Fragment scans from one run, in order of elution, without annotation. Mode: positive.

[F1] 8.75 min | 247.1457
{124.050, 100}
{148.054, 24}
{164.889, 13}
{165.081, 7}
{125.053, 7}
{107.018, 5}
{83.014, 5}
{149.057, 4}
{189.086, 4}

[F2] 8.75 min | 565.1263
{565.125, 100}
{186.967, 47}
{268.981, 16}
{104.952, 11}
{172.951, 9}
{254.961, 7}
{181.056, 5}
{436.965, 5}
{318.906, 5}
{237.090, 5}
{563.286, 4}
{481.256, 4}
{469.958, 4}
{310.149, 4}

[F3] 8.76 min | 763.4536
{763.454, 100}
{198.948, 67}
{216.961, 17}
{268.980, 14}
{509.215, 9}
{487.239, 8}
{761.444, 8}
{535.430, 6}
{299.179, 5}
{685.446, 5}
{435.185, 5}
{529.248, 5}
{488.243, 4}
{254.962, 4}

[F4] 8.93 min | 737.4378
{737.436, 100}
{198.948, 70}
{194.976, 41}
{547.472, 33}
{184.047, 8}
{548.476, 8}
{509.221, 7}
{487.237, 6}
{273.164, 6}
{176.961, 5}
{216.961, 5}
{488.243, 5}
{285.229, 5}
{569.452, 5}

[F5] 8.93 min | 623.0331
{623.032, 100}
{540.004, 89}
{558.014, 35}
{477.983, 29}
{455.980, 23}
{393.961, 18}
{413.968, 15}
{475.987, 15}
{331.941, 13}
{541.006, 13}
{415.963, 9}
{329.946, 6}
{395.954, 6}
{289.925, 5}

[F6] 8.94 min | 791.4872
{194.977, 100}
{563.463, 16}
{619.467, 15}
{597.485, 9}
{789.483, 8}
{791.478, 7}
{313.262, 6}
{195.980, 6}
{184.045, 6}
{620.479, 5}
{176.963, 4}
{521.456, 4}
{599.496, 4}
{598.493, 4}

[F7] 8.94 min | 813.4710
{813.470, 100}
{198.948, 62}
{811.466, 41}
{589.475, 18}
{347.185, 12}
{216.962, 11}
{810.451, 10}
{313.253, 6}
{511.240, 6}
{585.435, 5}
{194.970, 5}
{584.248, 5}
{590.488, 5}
{325.145, 5}

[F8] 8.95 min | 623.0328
{623.032, 100}
{540.004, 100}
{477.983, 36}
{558.013, 32}
{475.988, 20}
{393.962, 18}
{413.967, 16}
{455.979, 15}
{541.005, 12}
{331.941, 11}
{415.963, 10}
{353.944, 7}
{457.976, 6}
{351.946, 5}

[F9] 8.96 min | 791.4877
{194.975, 100}
{563.460, 14}
{619.474, 13}
{184.044, 12}
{597.486, 11}
{791.484, 11}
{313.256, 9}
{521.453, 9}
{620.471, 8}
{564.459, 7}
{598.497, 6}
{522.458, 5}
{314.270, 5}
{637.487, 4}

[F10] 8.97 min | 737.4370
{737.436, 100}
{547.469, 61}
{198.947, 58}
{194.976, 54}
{548.475, 18}
{285.225, 16}
{487.242, 16}
{509.220, 12}
{184.045, 10}
{435.182, 8}
{409.161, 7}
{488.242, 7}
{549.476, 6}
{216.958, 6}

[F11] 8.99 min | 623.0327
{623.032, 100}
{540.003, 85}
{477.985, 33}
{558.013, 28}
{455.980, 20}
{393.962, 18}
{475.989, 18}
{413.967, 13}
{415.964, 13}
{541.007, 11}
{331.939, 9}
{289.926, 6}
{559.016, 5}
{351.948, 5}

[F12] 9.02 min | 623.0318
{623.032, 100}
{540.004, 88}
{477.984, 38}
{558.015, 30}
{475.987, 21}
{455.979, 20}
{393.960, 17}
{413.968, 15}
{415.963, 14}
{541.007, 12}
{331.941, 9}
{351.947, 7}
{289.926, 6}
{478.981, 6}

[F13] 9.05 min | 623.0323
{623.032, 100}
{540.003, 94}
{477.984, 39}
{558.015, 33}
{455.981, 22}
{393.960, 20}
{475.988, 20}
{541.007, 14}
{415.965, 12}
{331.940, 12}
{413.970, 12}
{351.945, 7}
{289.927, 6}
{457.973, 5}

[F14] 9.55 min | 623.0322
{623.031, 100}
{540.003, 88}
{477.983, 37}
{558.015, 32}
{393.961, 18}
{475.987, 18}
{455.981, 15}
{413.968, 13}
{415.964, 10}
{541.005, 10}
{331.940, 9}
{351.948, 9}
{289.925, 6}
{457.977, 4}

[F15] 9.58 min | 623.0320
{623.031, 100}
{540.003, 87}
{477.984, 35}
{558.014, 29}
{475.989, 20}
{393.960, 17}
{455.980, 16}
{413.969, 14}
{415.964, 13}
{541.005, 13}
{331.940, 11}
{351.947, 7}
{289.925, 6}
{457.978, 5}

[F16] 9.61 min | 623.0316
{623.032, 100}
{540.002, 85}
{477.983, 30}
{558.014, 30}
{455.981, 17}
{475.989, 17}
{393.961, 17}
{415.963, 12}
{413.967, 11}
{541.006, 10}
{331.939, 8}
{351.948, 7}
{457.978, 5}
{289.928, 5}

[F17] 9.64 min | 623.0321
{623.032, 100}
{540.003, 86}
{477.983, 33}
{558.015, 30}
{475.989, 20}
{393.961, 18}
{455.981, 17}
{413.968, 13}
{415.965, 12}
{541.008, 9}
{331.939, 9}
{351.947, 6}
{289.926, 6}
{478.984, 5}

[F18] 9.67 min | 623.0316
{623.032, 100}
{540.003, 90}
{477.983, 37}
{558.014, 34}
{475.987, 18}
{393.961, 18}
{455.980, 16}
{413.967, 12}
{415.963, 11}
{541.006, 10}
{331.939, 9}
{351.947, 7}
{457.977, 6}
{289.926, 6}

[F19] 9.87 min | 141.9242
{112.990, 100}
{126.000, 29}
{111.984, 19}
{96.965, 15}
{90.904, 10}
{120.970, 8}
{138.983, 8}
{72.888, 5}
{136.919, 5}
{78.951, 5}

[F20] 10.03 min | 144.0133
{112.990, 100}
{144.012, 37}
{126.000, 33}
{111.981, 21}
{96.966, 20}
{138.983, 16}
{72.889, 10}
{97.963, 8}
{121.928, 8}
{78.950, 7}
{113.992, 7}
{70.944, 6}
{71.956, 5}
{84.967, 5}

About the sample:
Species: Pseudo-nitzschia multistriata
Instrument: impact HD
Preparation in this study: Cells dried and extracted with methanol; supernatants extracted by C18 solid phase extraction and eluted with methanol. UPLC Kinetex C18 column, Bruker Maxis Impact Q-TOF, ESI positive mode.
Material: cells (endometabolome)
Data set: Pseudo-nitzschia multistriata
